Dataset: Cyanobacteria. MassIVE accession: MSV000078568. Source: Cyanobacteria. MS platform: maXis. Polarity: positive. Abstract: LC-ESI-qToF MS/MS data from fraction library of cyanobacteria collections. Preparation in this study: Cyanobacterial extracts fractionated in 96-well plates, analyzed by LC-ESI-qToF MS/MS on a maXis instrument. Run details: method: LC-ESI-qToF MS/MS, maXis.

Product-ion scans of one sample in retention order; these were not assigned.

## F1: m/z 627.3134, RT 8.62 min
{511.3349, 100%}
{595.3907, 81%}
{259.1299, 74%}
{596.4013, 45%}
{625.4050, 36%}
{609.4359, 27%}
{512.3466, 25%}
{611.3792, 25%}
{357.2031, 22%}
{597.4068, 22%}
{513.3451, 20%}
{196.1193, 18%}
{191.1378, 18%}
{429.3510, 17%}
{121.0998, 16%}
{296.1958, 16%}
{508.4393, 16%}
{187.1557, 16%}
{546.8863, 16%}
{318.1084, 16%}
{469.3493, 16%}
{91.0533, 15%}
{341.1722, 15%}
{373.2660, 15%}
{518.3273, 15%}
{105.0692, 15%}
{245.0809, 15%}
{188.1098, 14%}

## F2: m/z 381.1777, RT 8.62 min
{237.2200, 100%}
{362.2895, 68%}
{362.1291, 55%}
{306.2877, 54%}
{157.1024, 51%}
{308.2970, 47%}
{97.0644, 45%}
{335.3038, 45%}
{135.0786, 43%}
{366.2496, 43%}
{275.1673, 41%}
{379.2314, 41%}
{379.3435, 40%}
{181.1366, 39%}
{249.1633, 39%}
{294.1205, 39%}
{303.1197, 37%}
{361.2820, 37%}
{208.1221, 36%}
{211.1474, 36%}
{333.2736, 35%}
{352.2343, 35%}
{279.2060, 34%}
{379.1810, 32%}
{301.1487, 31%}
{250.1678, 28%}

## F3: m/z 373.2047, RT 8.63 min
{371.3034, 100%}
{371.2552, 88%}
{223.1277, 74%}
{192.0135, 70%}
{203.0999, 69%}
{355.0745, 65%}
{327.2232, 64%}
{370.2513, 64%}
{268.9831, 61%}
{371.2199, 61%}
{368.1979, 55%}
{265.2484, 52%}
{370.3203, 49%}
{213.0919, 48%}
{195.0838, 47%}
{305.1636, 47%}

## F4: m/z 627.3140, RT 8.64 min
{595.3939, 100%}
{511.3389, 74%}
{625.4067, 51%}
{259.1273, 50%}
{609.4113, 40%}
{243.1405, 40%}
{423.2820, 40%}
{594.3729, 39%}
{443.3230, 36%}
{271.1316, 34%}
{248.1244, 33%}
{627.3124, 33%}
{113.1009, 32%}
{301.2480, 32%}
{95.0515, 31%}
{149.1272, 31%}
{513.3436, 31%}
{260.1276, 29%}
{623.3774, 29%}
{307.1901, 28%}
{353.2469, 28%}
{135.0785, 28%}
{315.1833, 28%}
{452.2867, 28%}
{609.6808, 28%}
{610.4082, 27%}
{276.1384, 26%}
{302.1467, 26%}

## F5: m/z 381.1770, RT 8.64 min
{181.1017, 100%}
{256.8705, 98%}
{129.1004, 97%}
{205.2068, 87%}
{149.1369, 86%}
{131.0841, 83%}
{238.9572, 79%}
{179.1733, 75%}
{97.0624, 73%}
{111.0804, 73%}
{141.1281, 73%}
{219.1417, 73%}
{303.2338, 73%}
{378.3400, 70%}
{379.2919, 70%}
{147.1170, 68%}
{279.0262, 68%}
{185.1031, 67%}
{298.1853, 62%}
{320.2591, 59%}
{335.8686, 59%}
{341.2401, 59%}
{365.2598, 59%}
{109.0636, 57%}
{144.1034, 57%}
{211.0605, 57%}
{261.1718, 57%}
{253.1968, 56%}

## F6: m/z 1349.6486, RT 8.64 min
{711.4417, 100%}
{661.4266, 61%}
{712.4478, 32%}
{662.4297, 31%}
{713.4434, 12%}
{479.3124, 11%}
{663.4289, 10%}
{579.3642, 9%}
{687.4478, 8%}
{495.3041, 7%}
{580.3677, 6%}
{714.4535, 6%}
{677.4246, 6%}
{275.1193, 4%}
{480.3181, 4%}
{374.2790, 4%}
{513.3223, 4%}
{429.3004, 4%}
{391.2123, 4%}
{293.1344, 4%}
{514.3174, 4%}
{457.3199, 4%}
{442.3415, 3%}
{659.3707, 3%}
{693.4250, 3%}
{223.0445, 3%}
{259.1283, 3%}
{706.4857, 3%}

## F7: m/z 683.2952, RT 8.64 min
{455.3117, 100%}
{456.3142, 44%}
{680.4306, 40%}
{351.2832, 32%}
{352.2886, 31%}
{679.4116, 31%}
{555.3773, 30%}
{131.0841, 25%}
{679.5145, 24%}
{191.1651, 23%}
{301.1513, 23%}
{95.0515, 23%}
{154.0962, 22%}
{389.1954, 22%}
{209.1221, 22%}
{153.0506, 21%}
{275.1208, 21%}
{355.2320, 21%}
{168.0913, 21%}
{217.0375, 21%}
{353.2693, 21%}
{137.0585, 20%}
{279.2290, 20%}
{173.1306, 20%}
{180.0748, 20%}
{281.1944, 20%}
{325.0848, 20%}
{345.2402, 20%}

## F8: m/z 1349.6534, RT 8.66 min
{661.4283, 100%}
{711.4421, 80%}
{662.4291, 48%}
{712.4456, 30%}
{579.3687, 15%}
{713.4485, 15%}
{293.1310, 14%}
{479.3180, 13%}
{293.1378, 12%}
{294.1321, 12%}
{677.4354, 11%}
{715.4730, 11%}
{656.4841, 10%}
{429.2890, 10%}
{524.3292, 10%}
{709.4263, 9%}
{688.4403, 9%}
{646.4374, 9%}
{391.2125, 9%}
{457.3244, 8%}
{710.2477, 8%}
{714.4683, 8%}
{242.0868, 8%}
{253.0829, 7%}
{339.1884, 7%}
{303.1681, 7%}
{429.3158, 7%}
{530.3339, 7%}

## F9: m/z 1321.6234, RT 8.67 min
{661.4296, 100%}
{683.4086, 67%}
{299.1927, 59%}
{687.4466, 44%}
{662.4310, 31%}
{684.4120, 25%}
{677.4026, 20%}
{644.4545, 17%}
{275.1177, 16%}
{300.1966, 16%}
{678.4060, 15%}
{679.4017, 15%}
{696.4501, 14%}
{261.1622, 13%}
{711.4512, 13%}
{665.3972, 12%}
{513.3757, 12%}
{613.4205, 11%}
{663.4423, 11%}
{695.4442, 11%}
{219.0239, 11%}
{302.1537, 11%}
{309.1430, 11%}
{422.8115, 11%}
{636.8549, 11%}
{353.1629, 11%}
{543.3962, 11%}
{644.3899, 11%}

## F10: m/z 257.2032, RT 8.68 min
{220.2132, 100%}
{149.1306, 94%}
{187.1638, 93%}
{58.0800, 76%}
{103.0751, 66%}
{145.1301, 63%}
{135.1155, 62%}
{173.1537, 57%}
{137.1308, 56%}
{110.9064, 55%}
{191.1587, 53%}
{215.2179, 53%}
{139.1141, 52%}
{153.1344, 52%}
{159.1398, 52%}
{167.1477, 52%}
{240.1246, 52%}
{95.0833, 51%}
{180.9571, 51%}
{220.1769, 49%}
{163.1456, 48%}
{143.1090, 47%}
{239.1481, 47%}
{175.1554, 46%}
{93.0723, 45%}
{181.1713, 44%}
{127.1475, 43%}
{177.1673, 43%}

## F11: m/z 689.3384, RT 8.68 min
{687.4402, 100%}
{429.2945, 44%}
{513.3585, 41%}
{455.3112, 37%}
{613.4055, 22%}
{345.1996, 16%}
{259.1256, 16%}
{165.1240, 14%}
{511.3283, 14%}
{514.3660, 14%}
{670.4308, 14%}
{201.1421, 13%}
{277.1443, 13%}
{628.4258, 13%}
{557.3845, 13%}
{642.4060, 12%}
{251.1207, 11%}
{673.4434, 11%}
{333.0772, 11%}
{457.3189, 11%}
{315.1868, 11%}
{329.2133, 11%}
{135.0415, 10%}
{151.1119, 10%}
{529.3536, 10%}
{109.0615, 10%}
{229.1305, 10%}
{437.2876, 10%}

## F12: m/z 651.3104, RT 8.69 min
{649.4260, 100%}
{417.3005, 38%}
{519.3417, 28%}
{418.2991, 16%}
{310.1658, 14%}
{329.1805, 13%}
{395.2187, 12%}
{445.3223, 12%}
{607.4116, 12%}
{626.4305, 12%}
{517.3469, 12%}
{244.1408, 12%}
{603.4161, 11%}
{625.4316, 11%}
{311.1640, 10%}
{520.3586, 10%}
{261.1444, 10%}
{647.4270, 10%}
{521.3548, 10%}
{567.3983, 10%}
{315.1904, 9%}
{186.0004, 9%}
{121.0669, 8%}
{376.2682, 8%}
{584.4152, 8%}
{229.1185, 7%}
{233.1544, 7%}
{397.2231, 7%}

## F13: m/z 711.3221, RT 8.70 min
{193.0813, 100%}
{479.3125, 96%}
{259.1297, 76%}
{261.1118, 60%}
{293.1343, 54%}
{453.2955, 40%}
{480.3156, 36%}
{287.1614, 35%}
{507.3526, 35%}
{391.2059, 32%}
{643.4141, 31%}
{668.4178, 31%}
{430.3065, 26%}
{709.4732, 26%}
{667.4153, 26%}
{709.4056, 25%}
{442.2984, 24%}
{644.4192, 24%}
{677.4379, 24%}
{646.4184, 23%}
{313.1808, 23%}
{424.3018, 22%}
{441.2982, 22%}
{645.4255, 22%}
{217.0785, 22%}
{328.2375, 21%}
{579.3614, 21%}
{135.0414, 21%}

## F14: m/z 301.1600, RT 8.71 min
{258.2501, 100%}
{257.2467, 69%}
{240.2410, 42%}
{259.2516, 19%}
{276.2570, 18%}
{275.2649, 16%}
{110.1052, 12%}
{219.2153, 10%}
{301.1562, 10%}
{239.2351, 10%}
{255.0621, 7%}
{165.1597, 7%}
{163.1150, 7%}
{117.0952, 7%}
{103.0796, 6%}
{299.2793, 6%}
{81.8800, 6%}
{164.1612, 6%}
{298.2824, 6%}
{143.1422, 6%}
{152.9595, 6%}
{153.1293, 6%}
{125.1359, 6%}
{170.1960, 6%}
{181.1177, 6%}
{201.1900, 6%}
{260.2544, 6%}
{277.2591, 5%}

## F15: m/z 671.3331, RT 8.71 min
{259.1295, 100%}
{539.3673, 77%}
{443.2740, 28%}
{455.3130, 25%}
{260.1351, 24%}
{540.3769, 22%}
{667.4166, 15%}
{669.4300, 14%}
{303.2276, 14%}
{277.1390, 14%}
{233.1170, 13%}
{299.1985, 13%}
{485.3103, 12%}
{341.1718, 11%}
{161.0552, 11%}
{189.0893, 11%}
{497.3163, 10%}
{543.3605, 10%}
{319.1027, 10%}
{399.2761, 10%}
{175.0718, 10%}
{483.3481, 9%}
{639.4112, 9%}
{275.1266, 9%}
{627.4423, 8%}
{583.4080, 8%}
{429.3015, 8%}
{541.3665, 8%}

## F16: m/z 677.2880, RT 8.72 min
{351.2863, 100%}
{675.4078, 98%}
{421.3080, 24%}
{443.2767, 23%}
{161.0574, 17%}
{352.2896, 16%}
{498.3266, 14%}
{429.3053, 13%}
{135.0391, 12%}
{193.0822, 12%}
{543.3674, 11%}
{317.1352, 10%}
{525.3441, 10%}
{543.3239, 10%}
{235.0878, 9%}
{544.3372, 9%}
{277.1038, 9%}
{189.0872, 9%}
{673.4589, 8%}
{461.2928, 8%}
{259.0919, 8%}
{162.0583, 8%}
{527.3223, 8%}
{422.3176, 8%}
{477.2752, 8%}
{289.0981, 8%}
{322.1885, 8%}
{623.3885, 8%}

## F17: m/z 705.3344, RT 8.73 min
{429.2971, 100%}
{529.3488, 57%}
{430.3007, 27%}
{259.1306, 21%}
{629.3998, 20%}
{530.3516, 19%}
{161.0576, 13%}
{630.4078, 13%}
{627.4200, 11%}
{643.4140, 9%}
{261.1060, 8%}
{391.2084, 8%}
{275.1247, 8%}
{293.1362, 7%}
{511.3345, 7%}
{645.4314, 6%}
{531.3530, 6%}
{595.3951, 6%}
{703.4394, 6%}
{525.3874, 5%}
{628.4229, 5%}
{245.1118, 5%}
{175.0718, 5%}
{247.0933, 5%}
{374.2830, 5%}
{513.3480, 4%}
{193.0832, 4%}
{431.3003, 4%}

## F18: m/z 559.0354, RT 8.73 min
{301.2120, 100%}
{302.2149, 16%}
{373.1002, 2%}

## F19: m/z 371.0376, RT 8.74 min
{355.0693, 100%}
{266.9979, 30%}
{301.2114, 29%}
{356.0755, 25%}
{281.0483, 18%}
{285.0081, 16%}
{268.9784, 11%}
{358.0669, 10%}
{151.0230, 9%}
{357.0684, 9%}
{207.0354, 8%}
{286.0116, 8%}
{301.0597, 8%}
{287.0048, 7%}
{302.2160, 7%}
{282.0514, 7%}
{265.0190, 6%}
{270.9726, 5%}
{187.0631, 5%}
{283.2606, 5%}
{368.4239, 5%}
{148.0648, 5%}
{201.0378, 5%}
{250.9688, 5%}
{251.0924, 5%}
{295.1486, 5%}
{335.1834, 5%}
{351.2787, 5%}

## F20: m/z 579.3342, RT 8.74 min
{301.2104, 100%}
{302.2170, 22%}
{577.3589, 14%}
{577.1016, 13%}
{576.3638, 9%}
{293.1656, 8%}
{576.0941, 8%}
{125.0959, 8%}
{208.1794, 7%}
{221.1353, 7%}
{226.0714, 7%}
{287.7393, 7%}
{161.0554, 6%}
{308.2654, 6%}
{194.1233, 6%}
{227.8882, 6%}
{239.2443, 6%}
{404.8546, 6%}
{201.0293, 6%}
{248.1809, 6%}
{299.1888, 6%}
{303.1438, 6%}
{123.0787, 5%}
{475.0083, 5%}
{576.4967, 5%}
{210.1364, 5%}
{241.0537, 5%}
{179.1041, 5%}

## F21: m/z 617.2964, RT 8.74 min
{403.2717, 100%}
{257.1143, 92%}
{485.3258, 81%}
{615.4008, 56%}
{275.1243, 42%}
{193.0767, 36%}
{259.1241, 36%}
{341.1617, 36%}
{615.5009, 36%}
{614.5059, 34%}
{171.1047, 33%}
{470.3530, 33%}
{231.1058, 32%}
{403.1826, 31%}
{301.2215, 30%}
{446.2930, 30%}
{544.2362, 30%}
{258.1352, 29%}
{175.0759, 29%}
{197.1293, 29%}
{253.0639, 29%}
{465.3471, 29%}
{175.1290, 28%}
{251.2011, 28%}
{583.3967, 28%}
{207.0981, 27%}
{330.2144, 27%}
{498.3675, 27%}

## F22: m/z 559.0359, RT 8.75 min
{301.2103, 100%}
{302.2146, 19%}
{373.0996, 15%}
{374.1004, 9%}
{223.0618, 8%}
{224.0665, 5%}
{375.1013, 5%}
{371.0990, 5%}
{372.0995, 5%}
{357.0656, 4%}
{227.0383, 4%}
{356.0709, 4%}
{131.0881, 3%}
{225.0556, 3%}
{358.0689, 3%}
{299.0652, 3%}
{297.0797, 3%}
{207.0327, 3%}
{266.9989, 3%}
{557.3678, 3%}
{283.0478, 2%}
{519.3693, 2%}

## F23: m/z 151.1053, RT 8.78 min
{135.1040, 100%}
{134.0963, 34%}
{120.0815, 13%}
{136.1075, 10%}
{122.0959, 8%}
{135.0715, 7%}
{136.0725, 5%}
{110.0425, 5%}
{92.0490, 5%}
{135.1386, 5%}
{132.0862, 4%}
{149.1199, 4%}
{105.0813, 4%}
{106.0690, 4%}
{117.0715, 4%}
{100.9630, 4%}
{115.0477, 3%}
{121.0887, 3%}
{122.0637, 3%}

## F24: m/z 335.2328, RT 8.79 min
{333.2332, 100%}
{331.2202, 80%}
{176.1310, 77%}
{185.1355, 67%}
{295.3022, 59%}
{181.1257, 57%}
{188.8800, 55%}
{185.8700, 52%}
{235.1274, 52%}
{333.2785, 52%}
{187.0986, 51%}
{333.3345, 51%}
{200.8571, 49%}
{270.9742, 46%}
{189.1290, 45%}
{129.9859, 43%}
{139.1492, 43%}
{249.1881, 43%}
{177.1625, 42%}
{317.2103, 42%}
{333.1497, 42%}
{265.9530, 41%}
{319.1275, 41%}

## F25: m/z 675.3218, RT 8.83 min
{351.2861, 100%}
{443.3119, 18%}
{443.2772, 13%}
{352.2895, 10%}
{444.3145, 10%}
{671.4507, 9%}
{672.4536, 8%}
{339.2695, 8%}
{673.4408, 6%}
{161.0567, 5%}
{303.2624, 5%}
{193.0824, 4%}
{543.3571, 4%}
{261.1088, 3%}
{375.2147, 3%}
{541.3448, 3%}
{456.3212, 3%}
{355.2499, 3%}
{259.1285, 3%}
{311.2930, 3%}
{497.3216, 3%}
{609.4240, 3%}
{361.1606, 3%}
{525.3576, 3%}
{131.0862, 3%}
{137.1321, 3%}
{221.1114, 3%}
{512.4288, 3%}

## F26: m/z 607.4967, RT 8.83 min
{293.2825, 100%}
{589.5908, 79%}
{590.5923, 46%}
{294.2843, 37%}
{311.2952, 23%}
{337.3057, 22%}
{357.2036, 19%}
{277.2871, 18%}
{319.2959, 17%}
{571.5787, 15%}
{275.2713, 14%}
{605.5779, 13%}
{109.1014, 12%}
{187.1009, 11%}
{605.4255, 11%}
{323.3394, 10%}
{156.1159, 10%}
{336.3506, 10%}
{591.6165, 9%}
{105.0771, 9%}
{351.2856, 9%}
{457.1023, 9%}
{546.5590, 9%}
{173.1355, 9%}
{576.5721, 9%}
{513.5168, 9%}
{138.0900, 9%}
{217.1897, 9%}

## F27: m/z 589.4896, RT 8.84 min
{533.2523, 100%}
{477.2294, 29%}
{574.5908, 28%}
{461.2227, 24%}
{505.2164, 24%}
{147.0806, 23%}
{158.1039, 22%}
{259.1332, 22%}
{418.2321, 22%}
{487.2509, 21%}
{133.1012, 20%}
{227.1434, 20%}
{207.1724, 20%}
{173.1329, 19%}
{341.2469, 19%}
{116.0616, 19%}
{308.9816, 19%}
{333.2329, 19%}
{263.1659, 19%}
{543.4232, 19%}
{95.0456, 18%}
{491.2582, 18%}
{534.2469, 18%}
{131.0840, 17%}
{213.0829, 17%}
{359.2296, 17%}
{445.3075, 17%}
{145.0999, 17%}

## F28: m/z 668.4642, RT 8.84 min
{336.2929, 100%}
{339.2703, 93%}
{335.2880, 75%}
{504.4208, 72%}
{455.3109, 67%}
{665.4034, 65%}
{331.2778, 59%}
{352.2917, 59%}
{277.1394, 50%}
{351.2750, 44%}
{357.2023, 42%}
{339.7806, 38%}
{333.2468, 38%}
{203.1024, 36%}
{293.2809, 35%}
{639.4238, 35%}
{369.2670, 35%}
{539.3708, 33%}
{278.1523, 32%}
{456.3207, 30%}
{453.9211, 30%}
{189.1342, 29%}
{312.2910, 29%}
{340.2819, 29%}
{480.4181, 29%}
{299.2015, 28%}
{351.1458, 28%}
{203.1308, 27%}

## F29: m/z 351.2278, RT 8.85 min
{303.2657, 100%}
{293.2834, 42%}
{304.2686, 28%}
{302.2584, 28%}
{349.1827, 26%}
{100.0760, 23%}
{310.3077, 12%}
{294.2879, 11%}
{95.0860, 10%}
{334.2821, 8%}
{270.2792, 8%}
{189.1220, 7%}
{259.2045, 7%}
{292.3072, 7%}
{335.2942, 7%}
{333.2863, 6%}
{349.2701, 6%}
{282.3125, 6%}
{175.1078, 5%}
{218.1598, 5%}
{275.2698, 5%}
{111.1160, 5%}
{123.1166, 5%}
{221.1497, 5%}
{231.1699, 5%}
{287.2382, 4%}
{109.0386, 4%}
{271.2757, 4%}

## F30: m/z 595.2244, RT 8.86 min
{593.2750, 100%}
{421.2372, 79%}
{522.2974, 57%}
{479.2454, 53%}
{567.2948, 51%}
{422.2441, 32%}
{533.2516, 29%}
{593.3608, 28%}
{460.2212, 26%}
{523.3011, 26%}
{568.2990, 25%}
{435.2561, 24%}
{480.2423, 21%}
{494.2619, 20%}
{534.2614, 17%}
{535.2935, 16%}
{465.2268, 15%}
{423.2421, 14%}
{461.2230, 14%}
{476.2611, 13%}
{235.0949, 12%}
{505.2198, 12%}
{524.3038, 12%}
{566.2846, 12%}
{507.2722, 11%}
{233.1178, 11%}
{495.2674, 11%}
{237.2284, 11%}

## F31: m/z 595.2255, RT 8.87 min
{522.2993, 100%}
{567.2960, 76%}
{593.2748, 73%}
{568.3086, 66%}
{421.2362, 58%}
{479.2455, 40%}
{494.2670, 36%}
{493.2606, 34%}
{533.2475, 31%}
{566.2881, 28%}
{252.0902, 28%}
{326.2741, 28%}
{507.2703, 28%}
{476.2512, 26%}
{558.5172, 26%}
{535.3058, 26%}
{523.2969, 26%}
{325.2658, 25%}
{593.5471, 25%}
{283.2877, 24%}
{535.3480, 24%}
{137.1333, 23%}
{463.2014, 22%}
{135.0833, 22%}
{165.0884, 21%}
{436.2590, 20%}
{481.2504, 20%}
{524.3000, 19%}

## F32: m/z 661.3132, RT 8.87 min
{429.2954, 100%}
{659.4026, 95%}
{257.1517, 18%}
{527.3077, 18%}
{497.3243, 17%}
{289.1511, 17%}
{431.3062, 17%}
{351.1785, 16%}
{598.4181, 15%}
{259.1307, 15%}
{175.0736, 14%}
{354.1855, 14%}
{327.2274, 13%}
{529.3488, 13%}
{427.2832, 13%}
{217.0802, 12%}
{515.3689, 12%}
{137.9806, 12%}
{161.0538, 12%}
{335.2914, 12%}
{351.2878, 12%}
{313.6594, 11%}
{430.3025, 11%}
{581.3722, 11%}
{613.4105, 11%}
{261.1122, 11%}
{336.1793, 10%}
{428.2920, 10%}

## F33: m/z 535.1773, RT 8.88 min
{507.2761, 100%}
{508.2751, 95%}
{447.2218, 85%}
{435.2563, 56%}
{448.2254, 47%}
{434.2497, 46%}
{533.4150, 44%}
{281.2492, 42%}
{506.2271, 42%}
{268.2920, 39%}
{533.3534, 39%}
{239.2346, 38%}
{507.2304, 38%}
{111.1204, 37%}
{165.0935, 36%}
{416.2862, 36%}
{463.2582, 36%}
{265.2531, 35%}
{532.3481, 34%}
{329.1416, 33%}
{433.2012, 33%}
{325.1786, 32%}
{211.2083, 32%}
{403.8707, 31%}
{173.1308, 30%}
{341.1377, 30%}
{205.0817, 30%}
{306.2601, 30%}

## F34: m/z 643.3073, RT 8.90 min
{511.3395, 100%}
{257.1160, 49%}
{512.3414, 34%}
{429.2969, 25%}
{513.3491, 14%}
{430.2994, 13%}
{610.4191, 13%}
{609.4150, 13%}
{641.4012, 13%}
{175.0711, 11%}
{612.3944, 9%}
{515.3679, 9%}
{277.1394, 8%}
{275.1248, 8%}
{529.3452, 7%}
{593.3691, 7%}
{149.0529, 6%}
{359.2539, 6%}
{177.0894, 6%}
{203.1037, 6%}
{245.1169, 6%}
{259.1273, 6%}
{403.2878, 6%}
{485.3232, 5%}
{120.0533, 5%}
{611.3974, 5%}
{445.2950, 5%}
{258.1210, 5%}

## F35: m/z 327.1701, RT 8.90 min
{265.2524, 100%}
{284.2715, 81%}
{284.2999, 67%}
{163.1433, 59%}
{266.2551, 52%}
{181.1572, 45%}
{325.3510, 41%}
{213.0778, 39%}
{95.0847, 36%}
{287.8477, 35%}
{167.1351, 35%}
{221.0226, 34%}
{153.1272, 33%}
{249.1855, 33%}
{297.1455, 33%}
{125.1384, 33%}
{150.1304, 33%}
{227.2041, 32%}
{311.2815, 32%}
{196.1780, 31%}
{209.1887, 30%}
{248.2406, 30%}
{267.2598, 29%}
{183.1350, 28%}
{243.1317, 28%}
{110.1117, 28%}
{164.1514, 28%}
{205.2015, 27%}

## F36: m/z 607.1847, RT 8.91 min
{327.2273, 100%}
{533.2546, 23%}
{328.2343, 16%}
{535.2703, 15%}
{536.2750, 11%}
{357.2296, 11%}
{339.2215, 11%}
{534.2497, 10%}
{321.2112, 8%}
{605.4546, 7%}
{474.2416, 5%}
{341.2187, 5%}
{322.2116, 5%}
{605.4163, 5%}
{340.2210, 5%}
{605.3362, 4%}
{604.4566, 4%}
{223.2501, 4%}
{358.2520, 4%}
{210.1137, 4%}
{337.2273, 4%}
{196.1028, 4%}
{238.1494, 4%}
{434.2620, 4%}
{141.0726, 4%}
{129.0696, 4%}
{551.2616, 4%}
{561.2479, 4%}

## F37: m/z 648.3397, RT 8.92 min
{515.3683, 100%}
{645.4270, 79%}
{516.3699, 40%}
{644.4188, 33%}
{646.4354, 33%}
{259.1313, 30%}
{429.2968, 22%}
{431.3163, 15%}
{615.4155, 13%}
{531.3624, 13%}
{161.0544, 12%}
{277.1441, 10%}
{513.3568, 10%}
{293.1409, 9%}
{358.1711, 9%}
{517.3715, 9%}
{430.2984, 9%}
{613.3942, 9%}
{261.1094, 8%}
{595.3802, 8%}
{211.0606, 7%}
{175.0730, 7%}
{245.1105, 7%}
{529.3521, 7%}
{271.1678, 7%}
{275.1292, 7%}
{303.1577, 7%}
{359.1780, 7%}

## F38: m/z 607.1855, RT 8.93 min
{327.2262, 100%}
{535.2676, 16%}
{328.2296, 16%}
{321.2120, 11%}
{339.2195, 11%}
{534.2510, 9%}
{605.4111, 6%}
{340.2281, 5%}
{578.2555, 5%}
{463.2160, 4%}
{533.2511, 4%}
{604.4732, 4%}
{322.2105, 4%}
{337.1793, 3%}
{141.0927, 3%}
{113.0671, 3%}
{181.0830, 3%}
{536.2771, 3%}
{351.2191, 3%}
{447.2191, 3%}
{283.2558, 3%}
{531.7418, 3%}
{532.3522, 3%}
{119.0826, 3%}
{487.2452, 3%}
{132.0543, 3%}
{259.0440, 3%}
{342.2445, 3%}

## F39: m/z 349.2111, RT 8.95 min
{347.2566, 100%}
{346.2208, 82%}
{225.1328, 79%}
{258.1767, 68%}
{149.0251, 67%}
{100.0772, 61%}
{145.1024, 61%}
{207.1154, 57%}
{273.1703, 57%}
{331.1949, 57%}
{307.2529, 56%}
{135.0808, 54%}
{310.3056, 54%}
{347.2167, 54%}
{199.0590, 53%}
{243.1747, 53%}
{329.1989, 53%}
{338.0933, 50%}
{237.2193, 49%}

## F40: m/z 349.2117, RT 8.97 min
{218.1767, 100%}
{168.0702, 66%}
{295.2000, 61%}
{306.2495, 61%}
{347.1178, 60%}
{185.0951, 59%}
{189.1648, 58%}
{153.0926, 56%}
{208.0647, 54%}
{289.1759, 54%}
{313.0885, 52%}
{306.1311, 51%}
{207.1758, 50%}
{303.2632, 50%}
{167.1093, 49%}
{211.1387, 48%}
{256.1792, 48%}
{149.0253, 47%}
{223.0656, 46%}
{347.3032, 46%}
{311.1865, 44%}
{310.9057, 42%}
{347.2542, 40%}
{347.1782, 29%}

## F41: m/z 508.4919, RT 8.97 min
{130.0882, 100%}
{505.3400, 92%}
{427.2960, 90%}
{246.0757, 83%}
{123.1252, 81%}
{441.0621, 79%}
{468.3708, 79%}
{449.2325, 76%}
{245.0934, 75%}
{163.1101, 73%}
{215.0925, 73%}
{427.3577, 73%}
{451.4031, 73%}
{129.0689, 70%}
{249.0455, 70%}
{270.3184, 70%}
{350.2801, 70%}
{222.0947, 68%}
{432.3500, 68%}
{468.9904, 68%}
{311.8187, 67%}
{378.3443, 67%}
{196.9172, 65%}
{483.3549, 65%}
{417.6961, 63%}
{462.6853, 63%}
{172.1215, 62%}
{135.1133, 60%}

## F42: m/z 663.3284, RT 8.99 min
{661.4241, 100%}
{531.3629, 73%}
{660.3999, 61%}
{659.4465, 54%}
{259.1296, 44%}
{293.1392, 44%}
{659.3993, 40%}
{261.1073, 37%}
{429.2986, 26%}
{291.1013, 25%}
{375.2860, 23%}
{645.4380, 21%}
{245.1163, 21%}
{361.2726, 20%}
{275.1283, 19%}
{532.3695, 19%}
{149.0983, 19%}
{629.4471, 18%}
{137.0595, 18%}
{159.0803, 18%}
{513.3562, 18%}
{631.4062, 18%}
{627.4149, 17%}
{661.1021, 17%}
{405.2986, 17%}
{529.3320, 17%}
{98.0354, 17%}
{581.3716, 16%}

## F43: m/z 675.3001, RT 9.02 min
{673.4586, 100%}
{443.3136, 83%}
{497.3176, 77%}
{161.0586, 72%}
{193.0834, 55%}
{444.3079, 36%}
{433.2899, 35%}
{359.1716, 33%}
{259.1303, 31%}
{545.3663, 29%}
{235.0959, 29%}
{541.3779, 29%}
{123.1186, 27%}
{215.1072, 26%}
{176.0758, 26%}
{189.1006, 26%}
{431.2863, 25%}
{459.3058, 24%}
{391.2002, 24%}
{501.3122, 24%}
{245.1153, 23%}
{209.1973, 23%}
{243.1037, 23%}
{325.1858, 23%}
{196.9870, 23%}
{252.0396, 22%}
{260.1248, 22%}
{317.1369, 22%}

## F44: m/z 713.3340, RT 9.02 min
{481.3279, 100%}
{482.3295, 52%}
{259.1324, 49%}
{665.4005, 38%}
{161.0544, 36%}
{670.4479, 35%}
{711.4040, 35%}
{686.2509, 31%}
{669.4383, 29%}
{298.8630, 28%}
{192.0744, 26%}
{289.1895, 26%}
{563.3286, 26%}
{180.0537, 25%}
{427.2715, 25%}
{312.1843, 25%}
{317.1369, 24%}
{330.1315, 24%}
{247.1352, 23%}
{370.1944, 23%}
{388.2243, 23%}
{641.3934, 23%}
{227.1440, 23%}
{265.0747, 23%}
{647.5010, 23%}
{197.0541, 22%}
{201.1283, 22%}
{263.1246, 22%}

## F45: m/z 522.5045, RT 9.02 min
{270.3103, 100%}
{303.6814, 98%}
{520.5679, 98%}
{163.1203, 91%}
{163.1534, 88%}
{125.0938, 86%}
{163.0695, 83%}
{498.9802, 83%}
{105.0692, 81%}
{255.1420, 81%}
{500.0120, 81%}
{179.1017, 79%}
{245.1589, 79%}
{442.1496, 79%}
{212.0130, 72%}
{287.1289, 71%}
{520.3623, 71%}
{296.0761, 67%}
{397.1006, 67%}
{159.0842, 66%}
{426.4821, 66%}
{447.4250, 66%}
{158.0668, 64%}
{480.2188, 62%}
{453.2739, 60%}

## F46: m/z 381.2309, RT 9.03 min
{180.0190, 100%}
{150.0523, 90%}
{142.1419, 87%}
{365.3301, 85%}
{109.1016, 80%}
{282.7787, 78%}
{241.1868, 77%}
{122.0940, 73%}
{147.1172, 73%}
{176.1577, 73%}
{177.1628, 72%}
{324.2462, 72%}
{149.0982, 70%}
{271.1516, 70%}
{243.2216, 68%}
{338.8846, 68%}
{107.9423, 67%}
{224.1994, 65%}
{280.2079, 65%}
{131.0046, 63%}
{315.2119, 63%}
{357.1892, 63%}
{135.1203, 62%}
{139.0602, 62%}
{293.0875, 62%}
{176.1075, 58%}
{303.2723, 58%}

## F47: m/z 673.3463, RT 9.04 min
{541.3855, 100%}
{542.3911, 39%}
{457.3230, 33%}
{161.0542, 31%}
{639.4470, 27%}
{497.3218, 27%}
{517.3276, 25%}
{539.4089, 24%}
{429.3012, 23%}
{261.1121, 23%}
{443.3072, 23%}
{671.4552, 23%}
{293.1381, 23%}
{603.4470, 22%}
{498.3230, 21%}
{543.3683, 21%}
{177.0867, 21%}
{179.0734, 18%}
{207.0330, 18%}
{233.1094, 18%}
{670.4260, 17%}
{557.3875, 17%}
{315.2195, 16%}
{352.2836, 16%}
{313.1313, 16%}
{373.2759, 16%}
{185.1120, 15%}
{210.0937, 15%}

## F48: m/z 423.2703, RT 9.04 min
{421.3312, 100%}
{150.0257, 82%}
{230.2048, 67%}
{325.2580, 64%}
{392.2543, 64%}
{149.0183, 62%}
{421.3018, 61%}
{220.1332, 60%}
{385.2077, 60%}
{220.9371, 58%}
{148.0215, 57%}
{121.1023, 56%}
{134.0954, 56%}
{145.1017, 56%}
{147.1164, 54%}
{239.2410, 54%}
{294.0495, 53%}
{307.2468, 53%}
{421.2459, 53%}
{129.9682, 51%}
{247.2419, 51%}
{303.1966, 51%}
{367.2303, 51%}
{204.9851, 50%}
{187.1370, 49%}
{353.3152, 49%}
{407.3741, 49%}

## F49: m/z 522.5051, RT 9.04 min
{444.3498, 100%}
{435.2853, 92%}
{139.0440, 88%}
{231.1024, 88%}
{225.1155, 87%}
{519.3105, 87%}
{320.8622, 85%}
{519.8063, 85%}
{520.8368, 83%}
{389.8499, 81%}
{248.1032, 79%}
{518.3464, 79%}
{382.3268, 75%}
{169.1015, 73%}
{287.1327, 73%}
{483.2158, 73%}
{389.0919, 71%}
{252.8715, 69%}
{224.9035, 67%}
{277.8947, 67%}
{483.4176, 67%}
{270.3127, 65%}
{520.3500, 63%}
{520.5720, 52%}

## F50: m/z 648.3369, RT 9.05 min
{431.3082, 100%}
{645.4298, 84%}
{245.1091, 59%}
{447.2350, 40%}
{432.3176, 29%}
{259.1271, 28%}
{646.4315, 28%}
{448.2317, 27%}
{246.1152, 26%}
{135.0442, 25%}
{147.0764, 25%}
{433.3241, 23%}
{579.4003, 23%}
{646.3647, 23%}
{543.4096, 23%}
{174.0802, 22%}
{362.9445, 22%}
{285.1332, 22%}
{357.2053, 21%}
{401.2542, 21%}
{644.4169, 21%}
{430.3043, 21%}
{247.1293, 20%}
{355.1976, 20%}
{449.2966, 20%}
{215.1046, 20%}
{343.1883, 20%}
{597.3873, 20%}

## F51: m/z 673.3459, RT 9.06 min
{541.3876, 100%}
{670.4355, 31%}
{259.1291, 29%}
{161.0556, 26%}
{293.1319, 25%}
{497.3209, 23%}
{261.1101, 22%}
{655.4416, 22%}
{641.4240, 19%}
{671.4523, 19%}
{193.0853, 19%}
{671.4229, 17%}
{443.3184, 16%}
{471.3608, 15%}
{543.3968, 15%}
{525.3934, 15%}
{277.1405, 14%}
{639.4512, 14%}
{639.4889, 14%}
{417.2920, 14%}
{542.3915, 13%}
{315.2219, 13%}
{543.3287, 13%}
{137.0917, 12%}
{611.3994, 12%}
{299.1563, 12%}
{135.0444, 12%}
{259.1667, 12%}
